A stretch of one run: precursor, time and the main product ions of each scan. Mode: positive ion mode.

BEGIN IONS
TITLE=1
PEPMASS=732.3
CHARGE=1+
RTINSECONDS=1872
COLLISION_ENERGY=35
577.1 9
608.3 8
609.2 12
656.3 7
682.2 5
699.3 16
700.2 100
END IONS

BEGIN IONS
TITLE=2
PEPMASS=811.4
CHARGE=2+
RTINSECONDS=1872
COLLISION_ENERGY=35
666.2 18
679.8 11
680.4 55
722.8 15
723.5 6
736.8 100
737.4 31
788.5 19
793.7 10
1066.6 7
1164.6 11
1165.5 17
1166.6 6
1222.8 9
END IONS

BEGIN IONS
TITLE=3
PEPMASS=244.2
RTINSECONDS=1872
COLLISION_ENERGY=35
226.2 100
END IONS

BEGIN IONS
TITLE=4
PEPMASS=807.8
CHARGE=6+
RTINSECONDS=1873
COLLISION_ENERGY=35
602.8 8
685.6 17
733.0 7
742.0 30
760.0 75
790.5 8
840.7 26
847.1 22
899.9 10
903.6 26
919.1 45
987.7 7
1012.9 100
1120.6 27
END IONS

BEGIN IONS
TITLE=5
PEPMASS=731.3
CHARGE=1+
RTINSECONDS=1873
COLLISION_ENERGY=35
576.1 11
608.1 15
613.3 4
655.2 6
681.2 4
699.2 100
END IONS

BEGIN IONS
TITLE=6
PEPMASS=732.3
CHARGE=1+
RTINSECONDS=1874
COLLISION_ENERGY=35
576.3 5
577.2 9
608.2 5
609.2 14
614.3 4
656.3 6
682.1 6
699.4 26
700.3 100
END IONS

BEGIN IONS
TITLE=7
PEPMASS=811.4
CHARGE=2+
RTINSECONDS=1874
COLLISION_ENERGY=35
666.2 10
680.2 47
681.0 12
722.8 9
736.8 100
737.5 20
788.3 16
789.0 8
793.5 8
1066.5 6
1164.5 8
1165.5 14
1166.5 6
1222.5 8
END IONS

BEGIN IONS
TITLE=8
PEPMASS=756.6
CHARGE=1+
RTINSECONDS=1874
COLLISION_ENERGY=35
478.1 9
496.4 9
601.2 9
609.3 8
615.0 14
633.3 19
641.2 7
651.3 13
652.1 100
665.7 8
670.2 11
712.2 14
724.2 71
738.1 12
END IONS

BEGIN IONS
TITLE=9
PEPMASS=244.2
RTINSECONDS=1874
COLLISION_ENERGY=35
226.2 100
END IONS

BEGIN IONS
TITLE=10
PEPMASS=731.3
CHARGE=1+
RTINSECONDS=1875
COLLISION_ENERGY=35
576.1 12
608.1 16
613.2 5
655.1 6
681.2 5
699.2 100
END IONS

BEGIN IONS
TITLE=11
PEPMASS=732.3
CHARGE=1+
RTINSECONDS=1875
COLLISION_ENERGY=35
576.1 6
577.2 9
608.2 10
609.2 13
614.2 6
656.1 6
682.2 6
699.2 51
700.2 100
END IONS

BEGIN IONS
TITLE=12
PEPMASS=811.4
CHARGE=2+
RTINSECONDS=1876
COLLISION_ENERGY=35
666.2 13
667.1 6
680.4 60
722.8 13
736.3 15
737.0 100
788.4 15
793.7 11
1066.5 6
1164.5 8
1165.5 17
1166.5 5
1221.7 5
1222.6 7
END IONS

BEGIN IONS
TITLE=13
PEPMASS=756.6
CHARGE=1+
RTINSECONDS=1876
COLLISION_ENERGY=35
500.3 8
518.2 9
554.1 17
615.5 9
632.1 8
633.3 11
651.1 9
652.2 57
670.2 12
712.4 21
723.6 11
724.2 100
731.5 14
740.6 7
END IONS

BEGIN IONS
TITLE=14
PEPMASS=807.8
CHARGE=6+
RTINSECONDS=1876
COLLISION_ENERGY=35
685.2 11
741.9 35
759.8 75
767.1 13
840.7 19
846.8 20
847.6 13
900.4 13
903.7 33
918.8 29
919.5 23
963.3 12
1012.8 100
1120.6 26
END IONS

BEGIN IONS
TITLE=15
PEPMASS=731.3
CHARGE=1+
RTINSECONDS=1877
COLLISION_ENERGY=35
576.2 10
608.1 15
613.3 4
655.1 5
681.2 4
699.1 100
END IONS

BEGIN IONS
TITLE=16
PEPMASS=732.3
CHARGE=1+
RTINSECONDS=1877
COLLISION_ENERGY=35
577.3 8
608.1 4
609.2 11
614.2 4
656.3 6
682.2 6
699.4 21
700.2 100
END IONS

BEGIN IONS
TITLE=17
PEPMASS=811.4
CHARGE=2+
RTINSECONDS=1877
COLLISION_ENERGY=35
666.1 10
679.8 8
680.4 43
722.7 11
728.2 4
736.9 100
788.4 19
793.5 9
1065.5 4
1066.4 6
1164.5 9
1165.5 15
1166.6 5
1222.5 7
END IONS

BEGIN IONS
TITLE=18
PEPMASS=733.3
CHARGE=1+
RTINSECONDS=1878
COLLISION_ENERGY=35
578.2 6
609.0 5
610.1 11
657.2 6
701.1 100
END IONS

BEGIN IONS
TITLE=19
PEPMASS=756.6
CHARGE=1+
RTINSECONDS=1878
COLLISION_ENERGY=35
346.2 9
478.3 15
496.3 25
500.2 24
557.6 9
600.6 17
601.3 18
609.7 15
615.4 9
652.0 59
688.9 16
711.2 14
712.3 18
724.1 100
END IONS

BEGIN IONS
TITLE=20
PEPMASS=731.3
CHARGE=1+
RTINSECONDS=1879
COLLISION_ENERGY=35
576.2 11
608.1 14
613.2 5
655.3 7
681.1 5
699.2 100
END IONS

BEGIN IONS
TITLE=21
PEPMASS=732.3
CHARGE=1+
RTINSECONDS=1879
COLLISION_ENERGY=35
576.1 4
577.1 9
608.2 5
609.1 13
614.3 4
656.3 5
682.2 5
699.4 29
700.2 100
END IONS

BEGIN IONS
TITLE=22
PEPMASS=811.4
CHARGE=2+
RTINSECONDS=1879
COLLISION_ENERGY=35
666.2 9
680.4 54
722.8 11
736.9 100
788.5 23
793.3 6
794.1 7
1065.6 4
1066.5 5
1164.5 5
1165.5 16
1166.6 7
1222.5 7
END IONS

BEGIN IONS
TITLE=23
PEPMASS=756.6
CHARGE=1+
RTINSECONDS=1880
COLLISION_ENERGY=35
335.3 20
478.3 15
496.4 22
561.2 15
601.3 24
651.1 17
652.3 78
665.2 18
669.6 16
670.3 14
698.0 16
724.3 100
731.0 18
738.4 16
END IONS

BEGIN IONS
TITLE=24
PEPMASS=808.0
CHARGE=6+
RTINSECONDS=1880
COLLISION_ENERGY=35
602.9 12
685.6 15
742.0 29
759.9 81
767.3 8
790.5 9
837.9 8
840.8 26
846.9 19
900.5 13
903.5 19
904.2 11
919.1 52
1012.9 100
END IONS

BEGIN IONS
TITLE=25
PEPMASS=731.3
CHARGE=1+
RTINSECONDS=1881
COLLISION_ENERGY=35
576.2 11
608.2 16
655.1 5
681.2 5
699.2 100
END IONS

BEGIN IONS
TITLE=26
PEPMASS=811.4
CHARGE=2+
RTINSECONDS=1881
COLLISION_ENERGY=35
666.4 15
680.3 53
681.0 10
722.8 10
723.4 6
728.0 6
736.9 100
788.5 18
793.7 9
1065.5 5
1066.5 7
1164.5 8
1165.5 14
1222.6 5
END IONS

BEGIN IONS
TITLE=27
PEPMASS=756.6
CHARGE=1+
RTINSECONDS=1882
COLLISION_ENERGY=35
288.1 28
441.3 28
478.5 63
500.4 89
519.1 33
576.4 81
594.4 26
627.9 31
652.3 93
708.7 100
712.3 41
724.2 52
738.9 66
739.7 58
END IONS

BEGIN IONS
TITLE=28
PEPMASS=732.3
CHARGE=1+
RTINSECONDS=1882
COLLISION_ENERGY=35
577.2 7
609.2 11
614.2 5
656.2 6
700.1 100
END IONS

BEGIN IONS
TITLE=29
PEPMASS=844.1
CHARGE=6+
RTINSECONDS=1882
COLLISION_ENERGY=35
685.2 17
741.8 44
742.5 16
814.0 29
814.6 82
877.7 20
895.3 100
903.5 25
923.6 22
972.9 22
991.9 69
1085.4 68
1086.0 25
1193.5 19
END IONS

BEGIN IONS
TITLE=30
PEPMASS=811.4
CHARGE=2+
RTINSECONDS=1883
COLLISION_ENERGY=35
666.2 18
680.2 56
680.9 14
723.0 18
728.1 9
736.8 100
737.4 35
788.4 25
793.6 9
1066.5 6
1164.8 14
1165.6 17
1166.6 6
1222.7 8
END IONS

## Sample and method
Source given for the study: Spinacia oleracea
Instrument: LTQ-FT (Thermo Fisher Scientific)
Run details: cultivar: Wasesaradaakari; organism: Spinacia oleracea; tissue: leaf
Dataset: Comparison of leaf metabolites among spinach varieties
